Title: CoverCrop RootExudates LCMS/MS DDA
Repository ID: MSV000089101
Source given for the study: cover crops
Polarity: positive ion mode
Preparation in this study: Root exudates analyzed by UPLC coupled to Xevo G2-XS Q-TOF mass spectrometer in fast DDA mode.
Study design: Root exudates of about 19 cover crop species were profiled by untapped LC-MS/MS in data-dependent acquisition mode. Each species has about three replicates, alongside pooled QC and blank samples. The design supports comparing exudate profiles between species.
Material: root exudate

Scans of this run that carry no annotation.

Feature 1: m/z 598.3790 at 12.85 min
{518.0089, 100}

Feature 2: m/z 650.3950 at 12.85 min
{95.0525, 21} / {146.0854, 11} / {159.1122, 17} / {175.1335, 18} / {175.1421, 27} / {247.1610, 15} / {257.1157, 19} / {317.3198, 14} / {405.3480, 11} / {414.4085, 11} / {453.4171, 11} / {518.3033, 18} / {566.3017, 11} / {571.4135, 10} / {573.0506, 15} / {591.4658, 12} / {607.3479, 16} / {620.9177, 100} / {621.4085, 21} / {621.9073, 12} / {622.4166, 24} / {640.9643, 14}

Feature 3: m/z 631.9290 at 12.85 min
{89.0634, 31} / {101.1154, 29} / {122.0569, 28} / {160.0779, 100} / {188.1043, 26} / {246.9955, 32} / {251.1278, 29} / {260.9290, 29} / {305.0953, 29} / {364.4121, 37} / {399.0520, 29} / {413.9555, 37} / {454.2996, 35} / {543.4662, 34} / {547.4371, 29} / {587.3946, 29} / {590.9501, 38} / {596.2728, 53} / {598.4103, 54} / {600.8033, 29} / {604.3548, 41} / {621.5110, 28}

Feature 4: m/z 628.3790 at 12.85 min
{87.0431, 32} / {130.0682, 44} / {133.0857, 49} / {134.0895, 29} / {155.0979, 56} / {174.0564, 31} / {177.1146, 29} / {182.0257, 100} / {221.1438, 80} / {223.8909, 47} / {239.1523, 35} / {345.1793, 45} / {505.0606, 49} / {544.3329, 32} / {546.2844, 32} / {547.3211, 35} / {579.3950, 80} / {583.4290, 35} / {598.3970, 57} / {598.9221, 33} / {601.7834, 33} / {619.0694, 47}

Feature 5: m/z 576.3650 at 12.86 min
{225.0428, 76} / {547.2501, 100}

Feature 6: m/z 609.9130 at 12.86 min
{87.0448, 41} / {133.0919, 91} / {137.1357, 39} / {176.0705, 39} / {202.0699, 41} / {281.1029, 59} / {353.2459, 36} / {392.2072, 49} / {395.3293, 46} / {401.2734, 39} / {411.2983, 36} / {427.3058, 41} / {466.2586, 44} / {500.1705, 36} / {513.3898, 41} / {515.3171, 83} / {557.4498, 42} / {561.3942, 100} / {561.5497, 76} / {576.3903, 46} / {576.8611, 46} / {592.4663, 80}

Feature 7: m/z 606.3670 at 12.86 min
{71.0881, 5} / {111.1082, 5} / {115.0829, 8} / {117.0916, 5} / {131.0685, 7} / {133.0857, 6} / {133.0925, 16} / {134.0912, 6} / {147.1194, 5} / {157.1333, 9} / {166.1003, 5} / {194.1226, 7} / {269.1030, 5} / {297.3226, 5} / {319.2168, 5} / {393.2005, 5} / {487.7497, 7} / {522.1898, 7} / {576.3961, 25} / {576.8855, 10} / {578.3950, 7} / {606.3737, 100}

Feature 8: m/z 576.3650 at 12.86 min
{576.3832, 100} / {576.5162, 1} / {576.6912, 1} / {576.7078, 1} / {576.8144, 1}

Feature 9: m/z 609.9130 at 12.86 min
{117.0605, 24} / {126.1002, 20} / {165.0322, 22} / {166.0897, 19} / {167.0909, 24} / {176.0984, 22} / {179.1297, 23} / {263.7981, 19} / {274.2770, 21} / {275.9613, 20} / {295.2350, 19} / {302.0849, 25} / {321.0761, 24} / {322.2851, 19} / {325.1288, 55} / {336.2315, 32} / {345.1084, 24} / {355.2638, 19} / {468.1602, 29} / {543.3399, 37} / {576.3871, 100} / {593.2606, 24}

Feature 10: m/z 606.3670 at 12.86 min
{73.0683, 15} / {89.0619, 29} / {89.0675, 18} / {103.0420, 34} / {117.0963, 23} / {131.0672, 17} / {133.0846, 100} / {177.1133, 50} / {339.8436, 23} / {422.0923, 17} / {422.3228, 23} / {432.1124, 20} / {524.3749, 19} / {529.4158, 16} / {545.3725, 22} / {576.3683, 19} / {576.3863, 16} / {576.8796, 66} / {576.9092, 47} / {577.3956, 16} / {586.6635, 40} / {589.8043, 25}

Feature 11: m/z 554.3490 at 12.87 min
{131.0742, 44} / {133.0904, 100} / {345.0031, 72} / {475.4089, 56} / {491.4539, 72}

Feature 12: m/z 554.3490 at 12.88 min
{554.2856, 1} / {554.3699, 100} / {554.6346, 2}

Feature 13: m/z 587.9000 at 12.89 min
{139.0756, 19} / {248.9902, 21} / {265.1945, 17} / {290.1037, 18} / {309.0316, 29} / {349.3237, 26} / {385.2630, 21} / {477.1857, 41} / {532.3120, 20} / {546.3628, 22} / {553.4106, 22} / {554.3585, 40} / {554.3764, 26} / {554.8870, 47} / {554.9064, 100}

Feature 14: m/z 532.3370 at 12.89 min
{80.0558, 32} / {194.1138, 44} / {293.1560, 31} / {311.2186, 28} / {315.1634, 35} / {345.0685, 36} / {373.8095, 26} / {375.1624, 48} / {410.7003, 30} / {411.9396, 38} / {450.5083, 27} / {453.2832, 37} / {478.0113, 38} / {491.3261, 35} / {514.3822, 100} / {516.9611, 27}

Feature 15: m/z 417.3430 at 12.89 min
{123.0421, 33} / {123.1158, 100} / {137.0574, 33} / {138.1392, 56} / {146.0607, 46} / {149.0229, 39} / {245.0687, 33} / {264.2044, 67} / {291.8347, 33} / {293.2134, 81} / {328.3049, 37} / {330.1483, 54} / {336.8205, 32} / {357.2635, 39} / {373.2640, 47} / {376.2779, 65} / {376.3232, 37} / {377.2895, 32}

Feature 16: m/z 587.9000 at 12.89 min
{73.0712, 47} / {87.0404, 51} / {125.1016, 45} / {133.0869, 100} / {136.0871, 39} / {190.1540, 49} / {231.0596, 39} / {250.1776, 55} / {298.1875, 39} / {313.0975, 39} / {323.0017, 49} / {370.2323, 39} / {377.2173, 39} / {431.7393, 45} / {447.1892, 100} / {516.4442, 57} / {523.6548, 67} / {525.3074, 55} / {529.4279, 39} / {547.3028, 39} / {547.3220, 41} / {557.3517, 59}

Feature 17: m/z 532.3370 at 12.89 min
{118.0030, 80} / {361.1507, 84} / {451.2802, 67} / {484.3097, 100}

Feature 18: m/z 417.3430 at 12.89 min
{67.0149, 22} / {105.0738, 25} / {131.0832, 24} / {131.0895, 28} / {135.9824, 22} / {145.9914, 23} / {152.1311, 33} / {195.0887, 25} / {208.0841, 34} / {229.0864, 25} / {257.2213, 22} / {261.1277, 22} / {329.1767, 22} / {335.1823, 72} / {375.3124, 24} / {377.2889, 24} / {401.1992, 22} / {417.3381, 100}

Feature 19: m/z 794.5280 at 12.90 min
{103.0760, 2} / {159.1293, 1} / {161.0844, 1} / {233.1193, 3} / {289.0800, 1} / {435.7578, 1} / {483.2352, 1} / {511.4147, 1} / {532.3674, 3} / {577.3864, 1} / {594.7309, 1} / {600.5459, 1} / {695.5891, 1} / {710.2318, 1} / {710.2509, 1} / {714.3493, 1} / {721.1171, 1} / {734.3265, 2} / {744.6323, 1} / {754.6588, 2} / {768.4798, 1} / {794.5317, 100}

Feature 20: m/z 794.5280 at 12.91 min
{81.0316, 1} / {279.1859, 1} / {370.7479, 1} / {402.9266, 1} / {416.3261, 1} / {502.2475, 1} / {554.8748, 1} / {595.6915, 1} / {618.4845, 1} / {621.8116, 1} / {624.4289, 1} / {633.4265, 1} / {654.6518, 1} / {710.2102, 1} / {730.5088, 1} / {733.3670, 2} / {758.1915, 1} / {765.5346, 1} / {766.4201, 3} / {769.2237, 1} / {776.5016, 1} / {794.5367, 100}

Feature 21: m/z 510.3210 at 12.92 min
{133.0815, 100} / {150.1290, 34} / {155.0962, 31} / {227.1263, 27} / {256.2800, 38} / {267.2700, 30} / {285.1927, 38} / {302.3340, 42} / {446.0659, 32} / {467.2163, 50}

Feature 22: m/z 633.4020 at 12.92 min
{96.9176, 34} / {205.0460, 41} / {214.9430, 39} / {238.2118, 32} / {239.1457, 61} / {255.9115, 36} / {316.1500, 53} / {323.1276, 61} / {351.8919, 37} / {386.4183, 37} / {395.2406, 34} / {415.9156, 31} / {423.2200, 100} / {438.7607, 47} / {479.2829, 42} / {481.2827, 46} / {490.1545, 31} / {518.2761, 32} / {528.9267, 32} / {540.4119, 41} / {578.3796, 32} / {622.0303, 34}

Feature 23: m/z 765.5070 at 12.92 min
{116.0467, 1} / {163.1186, 2} / {257.1141, 1} / {303.2001, 1} / {304.2587, 2} / {347.2162, 2} / {387.0578, 1} / {411.0133, 1} / {451.3174, 1} / {464.2574, 1} / {473.2975, 1} / {510.8629, 1} / {576.5197, 1} / {595.2380, 1} / {605.3130, 1} / {635.8763, 2} / {649.4001, 1} / {720.4889, 1} / {726.2996, 1} / {729.3751, 1} / {748.5016, 1} / {765.5152, 100}

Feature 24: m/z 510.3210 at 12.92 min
{87.0421, 80} / {100.1168, 67} / {125.1019, 78} / {133.0881, 71} / {151.1527, 67} / {221.1290, 100} / {324.9494, 100} / {469.3421, 84}

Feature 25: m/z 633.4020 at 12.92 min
{101.0603, 35} / {133.0916, 65} / {168.0856, 35} / {209.7742, 35} / {263.1147, 39} / {272.1367, 100} / {276.1355, 39} / {306.0473, 37} / {355.2541, 39} / {367.1221, 39} / {465.2187, 39} / {518.6859, 37} / {526.3355, 59} / {533.3729, 37} / {549.4193, 45} / {550.5828, 47} / {585.4933, 43} / {586.3830, 63} / {586.5321, 39} / {588.3923, 51} / {616.1321, 47} / {622.2812, 43}

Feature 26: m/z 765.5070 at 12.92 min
{59.0518, 1} / {117.0945, 1} / {203.0605, 1} / {218.0484, 1} / {351.1111, 1} / {460.9412, 1} / {479.1561, 1} / {493.3006, 1} / {496.5386, 1} / {497.5033, 1} / {581.2346, 1} / {598.3545, 1} / {599.9043, 1} / {605.0948, 1} / {613.2237, 1} / {617.7808, 1} / {659.0781, 2} / {673.2951, 1} / {723.4695, 1} / {750.4666, 2} / {751.5220, 1} / {765.5135, 100}

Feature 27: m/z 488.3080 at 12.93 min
{127.1073, 44} / {133.0907, 49} / {148.0450, 66} / {181.1269, 44} / {191.0326, 54} / {216.0306, 59} / {233.9251, 51} / {315.1985, 59} / {335.2003, 44} / {371.2945, 88} / {414.0626, 95} / {429.6873, 100} / {447.3276, 93} / {460.1682, 63} / {461.3561, 54}

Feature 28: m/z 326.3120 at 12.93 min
{94.0356, 10} / {95.0871, 16} / {116.1002, 9} / {150.0608, 9} / {150.0914, 10} / {157.1014, 11} / {161.0176, 23} / {178.0978, 12} / {186.1283, 14} / {186.1805, 9} / {195.0567, 13} / {196.1189, 11} / {200.2081, 11} / {201.1631, 17} / {213.1540, 17} / {242.2486, 11} / {267.2176, 14} / {268.2028, 10} / {282.3115, 11} / {283.1327, 9} / {285.1039, 100} / {286.0980, 11}

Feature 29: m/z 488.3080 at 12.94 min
{80.0511, 36} / {90.0626, 69} / {135.0780, 34} / {175.0214, 33} / {192.0822, 41} / {202.0637, 40} / {232.1438, 33} / {265.9214, 41} / {266.1839, 31} / {275.1381, 34} / {276.0421, 64} / {293.2053, 31} / {351.2099, 34} / {359.1991, 31} / {378.1447, 100} / {379.1204, 93} / {401.1769, 34} / {431.3930, 34} / {433.2845, 38} / {449.5518, 67} / {464.3578, 31} / {471.3264, 34}

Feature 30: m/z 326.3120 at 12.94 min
{67.0552, 52} / {81.0661, 55} / {86.0597, 45} / {88.0766, 100} / {89.0531, 50} / {89.0814, 64} / {102.0933, 45} / {116.1095, 45} / {137.0394, 48} / {156.9923, 48} / {159.1505, 60} / {171.0164, 48} / {173.1012, 48} / {186.1876, 52} / {215.0343, 76} / {215.1543, 60} / {256.2563, 45} / {268.1063, 60} / {282.1058, 76} / {284.1247, 50} / {285.1064, 86} / {285.2628, 45}

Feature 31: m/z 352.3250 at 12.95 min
{88.0755, 4} / {102.0930, 4} / {245.0409, 3} / {270.2806, 100} / {270.2918, 26} / {271.2862, 21} / {297.2287, 4}

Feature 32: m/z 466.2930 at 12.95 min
{89.0652, 100} / {133.0824, 40} / {224.2454, 31} / {239.9461, 34} / {310.0441, 43} / {317.1149, 36} / {324.3343, 31} / {334.2440, 34} / {377.1829, 47} / {384.2899, 60} / {403.1968, 41} / {406.2341, 38} / {425.2396, 57} / {425.2640, 31} / {425.3285, 43}

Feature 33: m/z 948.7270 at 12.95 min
{85.0997, 1} / {89.0543, 3} / {89.0611, 2} / {133.0818, 2} / {133.0893, 3} / {157.0828, 2} / {177.1150, 4} / {205.0457, 2} / {309.1890, 3} / {341.3345, 2} / {341.3496, 2} / {353.2255, 4} / {385.3639, 2} / {522.1994, 2} / {649.5108, 2} / {736.9530, 4} / {797.3591, 2} / {913.0682, 2} / {931.2347, 2} / {931.6984, 6} / {932.6840, 9} / {948.7244, 100}

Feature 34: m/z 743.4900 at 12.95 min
{115.0641, 2} / {144.0825, 3} / {164.1678, 1} / {199.1302, 1} / {213.1258, 2} / {213.2237, 2} / {233.0187, 1} / {266.0994, 1} / {299.2561, 1} / {304.2247, 1} / {349.2327, 2} / {392.3613, 2} / {459.0229, 1} / {464.0656, 2} / {470.0997, 1} / {497.0716, 2} / {524.0108, 1} / {609.7909, 1} / {616.2175, 1} / {661.7609, 1} / {713.4519, 1} / {743.4979, 100}

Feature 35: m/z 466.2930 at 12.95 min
{102.0672, 59} / {140.9587, 48} / {160.0738, 75} / {163.1584, 41} / {174.9998, 43} / {206.9065, 50} / {230.2525, 77} / {281.0782, 50} / {298.9653, 80} / {322.0422, 45} / {341.1802, 55} / {362.1437, 55} / {383.9901, 41} / {421.2572, 50} / {424.2127, 68} / {425.2597, 48} / {425.2794, 100} / {425.2965, 61} / {426.3172, 45}

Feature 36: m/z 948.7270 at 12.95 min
{89.0577, 6} / {111.1168, 3} / {117.0926, 4} / {117.1039, 5} / {127.1451, 3} / {133.0868, 3} / {161.1270, 4} / {177.1126, 5} / {219.1236, 2} / {342.3365, 8} / {353.2112, 2} / {453.0159, 3} / {580.4874, 3} / {700.6177, 2} / {826.6201, 2} / {907.9439, 2} / {915.0817, 4} / {931.6684, 7} / {931.7270, 7} / {932.6984, 15} / {940.1727, 3} / {948.7147, 100}

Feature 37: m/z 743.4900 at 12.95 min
{81.0721, 1} / {94.0710, 1} / {340.2074, 1} / {405.3567, 1} / {467.3990, 1} / {491.5522, 1} / {516.6050, 1} / {530.1890, 1} / {530.4554, 1} / {543.4001, 1} / {551.0482, 2} / {568.5369, 1} / {601.4556, 1} / {617.3365, 1} / {620.3597, 1} / {628.9698, 1} / {629.1650, 1} / {665.6542, 1} / {709.0671, 1} / {716.4553, 1} / {730.1468, 1} / {743.4998, 100}

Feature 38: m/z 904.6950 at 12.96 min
{89.0590, 5} / {118.0955, 2} / {133.0819, 5} / {177.1108, 3} / {177.1191, 3} / {265.1648, 2} / {309.2023, 6} / {341.3387, 8} / {341.3511, 4} / {342.3511, 3} / {353.2159, 2} / {518.4680, 2} / {562.4834, 2} / {618.6230, 2} / {624.5224, 2} / {812.3401, 4} / {820.5978, 2} / {831.4589, 3} / {850.0803, 3} / {887.6744, 23} / {888.6808, 13} / {904.6937, 100}

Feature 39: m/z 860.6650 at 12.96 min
{88.0974, 2} / {89.0607, 5} / {117.0962, 2} / {133.0840, 6} / {177.1123, 5} / {219.1220, 3} / {221.1362, 2} / {265.1674, 6} / {266.1773, 3} / {285.0236, 2} / {341.3511, 3} / {385.3735, 8} / {385.3837, 3} / {561.4865, 3} / {591.3649, 12} / {638.4560, 3} / {643.4617, 3} / {787.5864, 3} / {843.6495, 19} / {844.6339, 4} / {844.6585, 7} / {860.6704, 100}

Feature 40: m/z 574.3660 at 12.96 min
{101.0726, 19} / {111.1204, 30} / {127.0704, 16} / {193.0849, 16} / {283.0163, 22} / {318.8936, 18} / {335.8618, 18} / {347.1849, 39} / {396.1459, 19} / {399.6546, 16} / {410.1826, 37} / {413.1807, 18} / {480.9493, 21} / {490.1430, 18} / {515.4497, 22} / {524.7778, 100} / {524.9376, 16} / {539.4098, 17} / {544.2410, 38} / {557.4540, 19} / {563.9393, 19} / {568.0139, 18}

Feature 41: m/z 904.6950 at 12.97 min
{111.1179, 2} / {117.0873, 2} / {117.0953, 6} / {133.0829, 6} / {136.0461, 2} / {177.1114, 6} / {221.1504, 4} / {223.1519, 3} / {245.1423, 2} / {265.1714, 6} / {309.1987, 3} / {385.3626, 12} / {471.1848, 2} / {670.6628, 3} / {743.1229, 2} / {791.0898, 2} / {817.6949, 2} / {887.6612, 24} / {888.0327, 2} / {888.6589, 18} / {888.6996, 10} / {904.6982, 100}

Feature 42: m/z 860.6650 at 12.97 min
{89.0595, 7} / {133.0855, 14} / {177.1146, 6} / {265.1638, 4} / {265.1729, 4} / {341.3419, 7} / {341.3534, 6} / {385.3676, 4} / {386.3762, 2} / {452.2946, 3} / {485.2911, 2} / {591.3643, 5} / {641.0462, 3} / {657.5126, 2} / {787.5854, 4} / {799.6003, 3} / {814.4618, 2} / {843.5768, 3} / {843.6396, 24} / {844.6234, 3} / {844.6571, 11} / {860.6687, 100}

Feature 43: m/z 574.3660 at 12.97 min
{124.1202, 21} / {151.0939, 100} / {203.1795, 32} / {286.9690, 21} / {295.1119, 41} / {297.0638, 33} / {313.2781, 25} / {337.9116, 60} / {370.8828, 21} / {371.2137, 20} / {378.3089, 25} / {399.2252, 26} / {428.1511, 46} / {431.1092, 26} / {487.4490, 42} / {511.4320, 27} / {513.4877, 25} / {518.2535, 42} / {544.3181, 32} / {546.3462, 22} / {550.7380, 32} / {567.1498, 39}

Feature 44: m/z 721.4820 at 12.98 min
{217.1866, 2} / {248.1628, 1} / {265.1479, 1} / {268.0856, 1} / {281.0268, 1} / {354.2401, 1} / {359.1471, 2} / {377.1986, 6} / {393.9603, 1} / {425.3123, 1} / {454.1434, 1} / {544.8115, 1} / {587.3946, 1} / {637.3821, 1} / {664.8801, 1} / {674.4886, 1} / {677.5286, 1} / {681.4404, 1} / {690.1831, 1} / {721.4899, 100}

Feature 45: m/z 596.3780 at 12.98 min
{128.0761, 53} / {133.0811, 39} / {156.1466, 69} / {205.2013, 36} / {227.2317, 63} / {285.2807, 34} / {292.0934, 39} / {319.1001, 36} / {326.2414, 34} / {339.1831, 34} / {373.8052, 47} / {391.2635, 49} / {405.6526, 46} / {466.8254, 37} / {492.2316, 37} / {505.0494, 36} / {517.3282, 95} / {519.9811, 34} / {555.4308, 100} / {556.3784, 37} / {561.0237, 58} / {567.4721, 36}

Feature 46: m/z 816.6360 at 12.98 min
{89.0568, 8} / {89.0623, 14} / {117.0960, 16} / {125.1348, 10} / {131.0726, 8} / {133.0820, 12} / {133.0898, 39} / {155.1831, 7} / {175.1005, 7} / {177.1107, 21} / {221.1377, 10} / {297.3204, 6} / {309.2014, 10} / {341.3504, 31} / {353.2359, 8} / {552.0391, 5} / {691.3961, 5} / {799.5926, 17} / {799.6144, 46} / {799.6454, 29} / {800.6231, 17} / {816.6317, 100}

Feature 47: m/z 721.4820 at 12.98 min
{117.0897, 3} / {132.0781, 3} / {175.1351, 1} / {230.1530, 1} / {240.1560, 1} / {269.0769, 1} / {339.8699, 2} / {357.0630, 1} / {388.2532, 1} / {399.8379, 2} / {402.0015, 1} / {517.7322, 3} / {580.0245, 1} / {581.3312, 7} / {626.0596, 1} / {658.5463, 1} / {677.8097, 2} / {691.1723, 2} / {691.4081, 2} / {695.5112, 2} / {714.8424, 1} / {721.4893, 100}

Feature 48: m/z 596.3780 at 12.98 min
{161.1147, 94} / {203.1369, 41} / {241.0297, 63} / {249.1809, 100} / {291.0896, 43} / {298.1776, 47} / {316.2223, 41} / {318.2029, 59} / {336.1356, 67} / {336.9267, 39} / {349.3509, 82} / {427.1725, 49} / {440.3498, 43} / {447.2960, 41} / {489.4603, 45} / {503.0352, 41} / {509.3114, 41} / {516.7762, 41} / {533.3875, 47} / {551.2722, 51} / {555.3619, 59} / {570.3315, 51}

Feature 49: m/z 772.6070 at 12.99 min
{71.0846, 7} / {86.1141, 17} / {89.0559, 6} / {89.0608, 8} / {117.0926, 5} / {125.1334, 7} / {127.1541, 5} / {133.0819, 17} / {133.0894, 39} / {133.1288, 6} / {177.1107, 28} / {177.1215, 12} / {177.1514, 6} / {221.1426, 6} / {263.1572, 5} / {265.1610, 16} / {283.1707, 5} / {341.3358, 28} / {623.5466, 9} / {755.5802, 28} / {756.5958, 26} / {772.6171, 100}

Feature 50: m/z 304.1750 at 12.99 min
{117.0550, 19} / {133.1030, 23} / {135.0807, 28} / {148.0774, 18} / {149.0267, 22} / {163.0465, 37} / {207.0980, 17} / {208.1123, 37} / {216.0871, 33} / {222.1304, 29} / {223.9693, 18} / {232.1843, 25} / {242.0767, 17} / {243.0837, 61} / {243.0985, 100} / {244.1087, 19} / {259.0894, 43} / {261.1374, 20} / {261.1458, 26} / {263.1306, 28} / {274.1200, 80} / {290.1221, 21}

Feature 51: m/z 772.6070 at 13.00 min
{89.0610, 25} / {89.0682, 7} / {133.0884, 70} / {170.2022, 8} / {177.1050, 8} / {177.1153, 19} / {177.1264, 9} / {220.1047, 5} / {221.1402, 11} / {221.1526, 8} / {265.1665, 6} / {341.3374, 8} / {379.0420, 7} / {385.3689, 6} / {385.3926, 6} / {503.2959, 8} / {661.4354, 6} / {739.4850, 12} / {755.5789, 33} / {755.6183, 15} / {756.5845, 16} / {772.6142, 100}

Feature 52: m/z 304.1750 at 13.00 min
{149.0322, 10} / {160.1111, 11} / {163.0582, 8} / {216.0823, 16} / {217.0958, 16} / {228.1677, 10} / {232.1127, 8} / {233.1299, 8} / {243.0918, 100} / {243.1042, 19} / {246.1172, 8} / {249.0846, 20} / {257.0828, 20} / {258.0806, 8} / {259.1719, 12} / {260.1422, 13} / {263.1711, 30} / {272.0898, 10} / {275.1530, 9} / {275.1730, 15} / {287.2486, 9} / {289.1948, 18}

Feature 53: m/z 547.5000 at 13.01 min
{210.1853, 100} / {211.1918, 14} / {227.2136, 30} / {530.4762, 4}

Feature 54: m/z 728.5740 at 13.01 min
{89.0609, 67} / {89.0692, 13} / {111.1168, 19} / {127.1452, 16} / {133.0839, 100} / {174.1274, 26} / {177.1088, 30} / {177.1145, 63} / {177.1253, 20} / {183.2149, 19} / {198.2331, 16} / {221.1379, 49} / {297.3206, 17} / {341.3374, 42} / {341.3535, 43} / {342.3451, 13} / {354.2285, 18} / {371.2383, 21} / {473.3088, 13} / {474.1490, 12} / {711.5620, 90} / {712.5649, 57}

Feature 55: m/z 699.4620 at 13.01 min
{175.1297, 18} / {215.1635, 23} / {233.1758, 73} / {279.1107, 19} / {383.1781, 17} / {399.6836, 27} / {403.0942, 19} / {416.1158, 17} / {423.2207, 27} / {432.2768, 23} / {464.1094, 18} / {469.0548, 38} / {495.0027, 18} / {514.2829, 100} / {581.3854, 24} / {585.6924, 23} / {602.4816, 25} / {608.0405, 36} / {613.4135, 93} / {661.3691, 30} / {667.8998, 18} / {669.4025, 22}

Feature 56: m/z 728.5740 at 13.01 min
{89.0541, 13} / {89.0642, 18} / {113.1409, 14} / {133.0849, 100} / {174.1307, 12} / {177.1131, 30} / {265.1733, 12} / {297.3188, 16} / {327.2081, 14} / {341.3422, 59} / {341.3563, 27} / {381.2819, 10} / {386.3660, 12} / {386.3830, 14} / {459.2829, 21} / {573.1103, 22} / {671.4797, 24} / {703.4496, 11} / {711.5581, 74} / {711.5883, 14} / {712.5554, 11} / {728.5842, 71}

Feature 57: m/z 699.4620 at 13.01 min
{146.1093, 68} / {154.0813, 68} / {160.0753, 64} / {166.1238, 84} / {213.1152, 84} / {231.9786, 87} / {258.2499, 64} / {341.7227, 77} / {342.9880, 77} / {364.3625, 77} / {389.1835, 68} / {397.1966, 77} / {417.1628, 64} / {526.1611, 77} / {551.3029, 81} / {561.4025, 100} / {584.7711, 87} / {609.4116, 74} / {637.5013, 71} / {669.3143, 71} / {691.6889, 74} / {692.9595, 97}

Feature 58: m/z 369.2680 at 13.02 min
{81.0686, 42} / {115.0756, 37} / {125.0199, 37} / {139.0329, 38} / {145.0227, 38} / {179.0984, 42} / {182.0521, 77} / {182.9991, 38} / {203.0878, 35} / {205.0912, 69} / {207.0774, 50} / {211.1118, 46} / {221.1104, 42} / {227.1844, 38} / {235.2471, 100} / {239.1268, 38} / {246.1460, 37} / {267.1573, 35} / {299.2809, 37} / {313.2545, 46} / {329.2423, 37} / {369.2665, 63}

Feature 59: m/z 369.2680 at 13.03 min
{79.0538, 20} / {85.0730, 18} / {95.0907, 100} / {99.1178, 18} / {124.0856, 42} / {125.0235, 24} / {137.0606, 31} / {137.1005, 21} / {164.0801, 35} / {165.0968, 19} / {169.0942, 22} / {175.0629, 23} / {179.1035, 36} / {207.0963, 33} / {211.1478, 28} / {249.1533, 33} / {260.0927, 20} / {264.1729, 31} / {266.1146, 19} / {327.1827, 28} / {327.9653, 20} / {341.1776, 20}

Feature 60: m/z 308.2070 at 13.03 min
{81.0708, 42} / {98.9858, 50} / {145.1009, 40} / {147.1168, 52} / {176.0611, 61} / {194.0917, 91} / {195.1082, 40} / {200.1470, 40} / {208.1153, 40} / {209.1161, 83} / {209.1269, 100} / {232.1012, 36} / {237.0638, 38} / {237.1488, 67} / {251.0681, 40} / {265.1065, 50} / {266.1804, 44} / {306.1320, 36} / {308.2073, 44}
